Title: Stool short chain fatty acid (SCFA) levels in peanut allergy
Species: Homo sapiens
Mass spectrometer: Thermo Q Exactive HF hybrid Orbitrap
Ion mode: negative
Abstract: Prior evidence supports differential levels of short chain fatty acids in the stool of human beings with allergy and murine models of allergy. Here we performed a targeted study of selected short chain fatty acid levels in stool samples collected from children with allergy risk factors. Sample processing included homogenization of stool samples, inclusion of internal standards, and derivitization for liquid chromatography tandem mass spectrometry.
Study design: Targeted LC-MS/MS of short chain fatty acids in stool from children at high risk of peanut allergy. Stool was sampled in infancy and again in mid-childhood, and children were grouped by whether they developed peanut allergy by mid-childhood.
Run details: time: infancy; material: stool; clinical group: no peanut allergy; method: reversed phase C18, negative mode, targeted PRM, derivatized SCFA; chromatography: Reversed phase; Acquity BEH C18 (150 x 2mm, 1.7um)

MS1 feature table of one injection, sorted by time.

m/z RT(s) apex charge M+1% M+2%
257.919 541 6.2e3 - - -
222.899 541 5.9e3 - - -
324.859 541 5.8e3 - - -
267.027 541 8.3e3 - - -
355.004 541 5.9e3 - - -
411.011 542 6.1e3 - - -
195.005 542 6.1e3 - - -
218.963 542 5.7e3 - - -
226.928 542 5.7e3 - - -
160.935 542 1.8e4 - - -
337.188 542 1.3e4 - - -
164.928 542 9.9e3 - - -
212.911 542 6.7e3 - - -
217.029 542 6.5e3 - - -
387.011 542 6.2e3 - - -
377.045 542 5.7e3 - - -
345.018 542 5.7e3 - - -
307.875 542 5.5e3 - - -
192.890 543 6.4e3 - - -
296.891 543 1.0e4 - - -
325.902 543 6.9e3 - - -
274.993 543 6.2e3 - - -
347.014 543 5.9e3 - - -
436.878 543 5.5e3 - - -
153.868 543 7.7e3 - - -
185.027 543 6.3e3 - - -
208.073 543 8.1e3 - - -
322.998 543 5.6e3 - - -
235.990 544 1.7e4 - - -
194.906 544 8.4e3 - - -
207.985 544 6.1e3 - - -
185.003 544 7.7e3 - - -
197.076 544 6.4e3 - - -
216.013 544 5.9e3 - - -
259.856 544 5.6e3 - - -
208.984 544 1.4e4 - - -
161.913 544 6.8e3 - - -
342.825 544 6.6e3 - - -
318.875 544 5.9e3 - - -
299.027 545 1.6e4 - - -
345.033 545 1.5e4 - - -
452.195 545 9.5e3 - - -
272.997 545 7.1e3 - - -
363.043 545 1.5e4 - - -
250.145 545 7.6e3 - - -
297.017 545 6.9e3 - - -
301.032 545 7.0e3 - - -
184.008 545 6.6e3 - - -
200.919 545 6.3e3 - - -
333.055 545 5.8e3 - - -
332.998 545 1.3e4 - - -
248.005 545 8.8e3 - - -
226.928 545 6.6e3 - - -
164.046 545 6.1e3 - - -
329.044 545 5.8e3 - - -
314.875 545 5.4e3 - - -
183.007 546 6.3e3 - - -
343.023 546 6.2e3 - - -
317.043 546 5.8e3 - - -
235.862 546 1.7e4 - - -
308.157 546 1.6e4 - - -
174.998 546 8.4e3 - - -
379.041 546 6.8e3 - - -
168.030 546 6.6e3 - - -
298.888 546 6.0e3 - - -
182.977 546 5.9e3 - - -
226.111 546 5.5e3 - - -
253.109 546 1.9e4 - - -
321.038 546 8.2e3 - - -
265.031 546 7.8e3 - - -
249.019 546 5.9e3 - - -
235.004 546 5.3e3 - - -
283.135 547 8.4e3 - - -
235.992 547 1.6e4 - - -
442.149 547 1.3e4 - - -
275.907 547 6.2e3 - - -
171.066 547 6.6e3 - - -
477.039 547 6.0e3 - - -
292.910 547 5.5e3 - - -
199.097 547 5.3e3 - - -
222.052 548 2.5e4 - - -
443.258 548 2.1e4 - - -
322.998 548 7.2e3 - - -
349.030 548 6.5e3 - - -
403.879 548 6.2e3 - - -
362.942 548 5.9e3 - - -
253.031 548 5.8e3 - - -
312.973 548 1.1e4 - - -
192.890 548 7.0e3 - - -
304.918 548 6.9e3 - - -
175.968 548 5.9e3 - - -
297.017 548 5.8e3 - - -
216.013 548 5.6e3 - - -
259.856 548 6.3e3 - - -
317.007 549 1.4e4 - - -
247.020 549 8.9e3 - - -
215.014 549 5.7e3 - - -
370.996 549 5.1e3 - - -
473.253 549 7.9e3 - - -
418.997 549 7.0e3 - - -
421.013 549 6.2e3 - - -
325.902 549 5.4e3 - - -
282.110 550 1.3e4 - - -
245.005 550 6.7e3 - - -
377.025 550 6.0e3 - - -
161.913 550 6.8e3 - - -
186.888 550 6.0e3 - - -
242.014 550 5.4e3 - - -
449.008 550 9.7e3 - - -
207.878 550 6.8e3 - - -
318.875 550 6.7e3 - - -
249.019 550 5.8e3 - - -
151.039 551 2.3e4 - - -
274.078 551 2.2e4 - - -
317.831 551 9.4e3 - - -
283.058 551 6.6e3 - - -
307.891 551 6.2e3 - - -
237.101 551 1.1e4 - - -
315.008 551 1.0e4 - - -
173.081 551 6.5e3 - - -
264.935 551 1.1e4 - - -
411.011 551 7.0e3 - - -
301.032 551 6.0e3 - - -
339.110 551 1.3e4 - - -
413.026 551 1.1e4 - - -
236.759 551 9.0e3 - - -
234.158 551 8.3e3 - - -
212.911 551 7.8e3 - - -
311.017 551 7.2e3 - - -
289.008 552 1.5e4 - - -
209.085 552 9.1e3 - - -
161.893 552 7.5e3 - - -
357.000 552 1.5e4 - - -
351.029 552 1.3e4 - - -
403.022 552 1.1e4 - - -
463.023 552 1.0e4 - - -
446.907 553 2.4e4 - - -
385.031 553 1.3e4 - - -
363.009 553 1.1e4 - - -
260.997 553 2.2e4 - - -
232.932 553 1.7e4 - - -
216.937 553 1.0e4 - - -
235.990 553 1.9e4 - - -
417.001 553 1.8e4 - - -
165.019 553 1.8e4 - - -
367.020 553 1.7e4 - - -
271.022 554 2.2e4 - - -
229.166 554 2.0e4 - - -
216.993 554 1.9e4 - - -
329.194 554 1.8e4 - - -
481.014 554 1.7e4 - - -
170.987 554 1.5e4 - - -
382.052 554 1.5e4 - - -
263.012 554 1.5e4 - - -
174.914 554 1.3e4 - - -
235.020 554 1.8e4 - - -
362.091 554 1.7e4 - - -
237.000 554 1.6e4 - - -
298.996 555 2.5e4 - - -
320.998 555 2.2e4 - - -
489.317 555 2.2e4 - - -
339.053 555 2.1e4 - - -
348.994 555 1.9e4 - - -
347.034 555 1.7e4 - - -
327.085 555 1.7e4 - - -
457.065 555 1.5e4 - - -
219.009 555 1.5e4 - - -
319.023 555 2.2e4 - - -
153.933 555 1.4e4 - - -
448.043 556 1.5e4 - - -
240.991 556 1.5e4 - - -
255.007 556 1.4e4 - - -
300.992 556 2.4e4 - - -
306.144 556 2.4e4 - - -
241.893 556 2.1e4 - - -
240.929 556 1.8e4 - - -
209.919 556 1.3e4 - - -
174.997 556 9.4e3 - - -
190.993 556 2.0e4 - - -
252.991 556 1.9e4 - - -
289.032 556 1.8e4 - - -
304.914 556 1.3e4 - - -
180.813 556 1.1e4 - - -
296.891 556 1.0e4 - - -
385.091 556 2.4e4 - - -
241.136 556 1.9e4 - - -
285.017 556 1.6e4 - - -
220.913 556 1.4e4 - - -
362.876 556 1.4e4 - - -
184.889 556 1.2e4 - - -
166.926 556 1.0e4 - - -
338.989 557 1.8e4 - - -
269.042 557 1.8e4 - - -
259.817 557 1.6e4 - - -
152.035 557 1.6e4 - - -
199.805 557 1.5e4 - - -
237.016 557 1.3e4 - - -
170.987 557 1.2e4 - - -
375.879 557 8.4e3 - - -
223.098 557 2.5e4 - - -
201.906 557 1.7e4 - - -
234.912 557 9.8e3 - - -
235.000 557 8.9e3 - - -
477.039 557 8.8e3 - - -
350.989 557 8.2e3 - - -
287.906 557 8.0e3 - - -
235.862 557 1.8e4 - - -
237.101 557 1.6e4 - - -
317.831 557 1.2e4 - - -
294.999 557 1.1e4 - - -
222.911 557 6.8e3 - - -
282.110 558 2.0e4 - - -
242.875 558 9.5e3 - - -
368.890 558 9.3e3 - - -
193.926 558 9.2e3 - - -
153.868 558 8.8e3 - - -
163.941 558 8.7e3 - - -
235.004 558 6.0e3 - - -
334.993 558 1.0e4 - - -
247.924 558 8.6e3 - - -
288.996 558 7.3e3 - - -
226.901 558 7.1e3 - - -
306.983 558 9.1e3 - - -
221.903 558 7.7e3 - - -
301.032 558 6.9e3 - - -
245.005 558 6.8e3 - - -
196.984 558 6.6e3 - - -
233.005 558 1.5e4 - - -
192.989 558 9.4e3 - - -
411.011 558 8.5e3 - - -
174.926 558 7.7e3 - - -
208.984 559 1.0e4 - - -
261.001 559 7.3e3 - - -
343.907 559 6.8e3 - - -
286.913 559 6.8e3 - - -
281.026 559 6.7e3 - - -
226.918 559 6.5e3 - - -
262.912 559 2.3e4 - - -
267.848 559 2.1e4 - - -
241.883 559 1.7e4 - - -
315.834 559 1.1e4 - - -
298.888 559 6.5e3 - - -
236.979 559 5.5e3 - - -
408.993 559 5.5e3 - - -
225.150 559 9.6e3 - - -
168.030 559 1.5e4 - - -
187.018 559 9.0e3 - - -
236.996 560 7.7e3 - - -
170.987 560 1.1e4 - - -
161.893 560 7.3e3 - - -
230.909 560 7.1e3 - - -
413.006 560 6.9e3 - - -
214.049 560 5.3e3 - - -
329.044 560 5.2e3 - - -
254.987 560 5.1e3 - - -
469.228 560 2.1e4 1 38 -
207.103 560 1.7e4 - - -
187.888 560 9.8e3 - - -
214.994 560 5.8e3 - - -
196.947 560 9.5e3 - - -
293.885 561 1.4e4 - - -
235.004 561 6.3e3 - - -
229.901 561 5.9e3 - - -
187.941 561 8.0e3 - - -
259.856 561 5.4e3 - - -
243.006 561 1.6e4 - - -
350.859 562 6.7e3 - - -
333.899 562 6.6e3 - - -
455.015 562 5.7e3 - - -
247.020 562 9.2e3 - - -
215.014 562 6.9e3 - - -
224.996 562 6.8e3 - - -
395.015 562 7.3e3 - - -
307.891 562 6.8e3 - - -
447.028 562 6.2e3 - - -
170.987 562 1.0e4 - - -
267.909 562 9.0e3 - - -
249.016 562 5.9e3 - - -
364.878 562 5.9e3 - - -
347.014 562 5.8e3 - - -
257.002 562 5.2e3 - - -
310.002 562 5.0e3 - - -
195.811 563 1.8e4 - - -
283.947 563 7.5e3 - - -
367.057 563 2.1e4 - - -
377.086 563 1.5e4 - - -
273.919 563 8.7e3 - - -
394.076 563 1.4e4 - - -
305.008 563 1.0e4 - - -
304.918 563 7.7e3 - - -
477.039 563 7.1e3 - - -
249.964 563 6.8e3 - - -
230.909 563 6.3e3 - - -
186.929 563 6.0e3 - - -
334.142 563 8.5e3 - - -
209.919 563 7.1e3 - - -
229.901 563 6.9e3 - - -
311.017 563 6.7e3 - - -
449.255 564 1.9e4 - - -
160.935 564 1.7e4 - - -
187.873 564 7.5e3 - - -
387.011 564 6.8e3 - - -
298.888 564 5.5e3 - - -
168.836 564 1.1e4 - - -
403.002 564 6.4e3 - - -
164.046 564 5.4e3 - - -
160.892 564 1.2e4 - - -
239.015 564 9.0e3 - - -
245.005 564 6.6e3 - - -
219.845 565 7.7e3 - - -
333.055 565 7.1e3 - - -
292.987 565 6.6e3 - - -
161.913 565 6.6e3 - - -
234.984 565 5.2e3 - - -
417.117 565 1.4e4 - - -
170.987 565 8.2e3 - - -
311.834 565 8.0e3 - - -
281.026 565 6.8e3 - - -
322.887 565 6.5e3 - - -
275.907 565 5.6e3 - - -
342.008 565 5.5e3 - - -
191.019 565 5.4e3 - - -
196.885 565 5.4e3 - - -
343.003 565 5.2e3 - - -
173.829 565 2.2e4 - - -
170.833 565 1.6e4 - - -
265.890 565 1.2e4 - - -
172.830 565 9.5e3 - - -
251.032 565 6.0e3 - - -
235.990 565 1.7e4 - - -
302.900 565 9.0e3 - - -
185.006 565 6.3e3 - - -
186.998 565 5.4e3 - - -
353.045 566 8.1e3 - - -
242.875 566 7.5e3 - - -
362.942 566 7.3e3 - - -
226.901 566 6.2e3 - - -
216.013 566 5.5e3 - - -
349.032 566 5.3e3 - - -
265.911 566 1.5e4 - - -
189.889 566 6.0e3 - - -
365.004 566 8.0e3 - - -
219.863 566 6.5e3 - - -
248.999 567 1.2e4 - - -
227.129 567 1.2e4 - - -
176.952 567 8.6e3 - - -
283.135 567 7.6e3 - - -
232.935 567 1.2e4 - - -
283.058 567 9.1e3 - - -
234.762 567 2.3e4 - - -
418.308 567 1.5e4 - - -
318.983 567 1.2e4 - - -
361.873 567 1.1e4 - - -
304.918 567 8.7e3 - - -
234.934 567 8.4e3 - - -
227.011 567 8.3e3 - - -
178.993 567 9.9e3 - - -
184.895 567 9.0e3 - - -
216.937 567 9.0e3 - - -
350.859 567 8.1e3 - - -
171.066 567 7.0e3 - - -
265.011 568 2.0e4 - - -
419.033 568 9.8e3 - - -
266.990 568 8.9e3 - - -
302.992 568 8.5e3 - - -
262.852 568 8.3e3 - - -
186.888 568 7.3e3 - - -
227.967 568 7.1e3 - - -
174.926 568 7.1e3 - - -
168.991 568 6.6e3 - - -
175.968 568 6.6e3 - - -
317.007 568 2.1e4 - - -
384.995 568 1.3e4 - - -
216.966 568 1.1e4 - - -
379.041 568 1.1e4 - - -
445.032 568 9.7e3 - - -
300.903 568 1.7e4 - - -
376.986 568 1.5e4 - - -
173.118 568 1.3e4 - - -
298.157 568 1.1e4 - - -
235.992 569 1.3e4 - - -
433.012 569 1.3e4 - - -
190.993 569 2.1e4 - - -
168.989 569 2.1e4 - - -
174.998 569 1.4e4 - - -
321.048 570 2.0e4 - - -
152.046 570 1.8e4 - - -
323.156 570 1.8e4 - - -
361.014 570 1.6e4 - - -
173.022 570 1.7e4 - - -
442.895 570 1.2e4 - - -
235.863 570 2.3e4 - - -
265.951 570 1.9e4 - - -
152.996 570 1.8e4 - - -
319.050 570 1.5e4 - - -
155.873 570 1.5e4 - - -
304.987 571 2.3e4 - - -
278.094 571 2.2e4 - - -
196.117 571 2.0e4 - - -
188.887 571 1.2e4 - - -
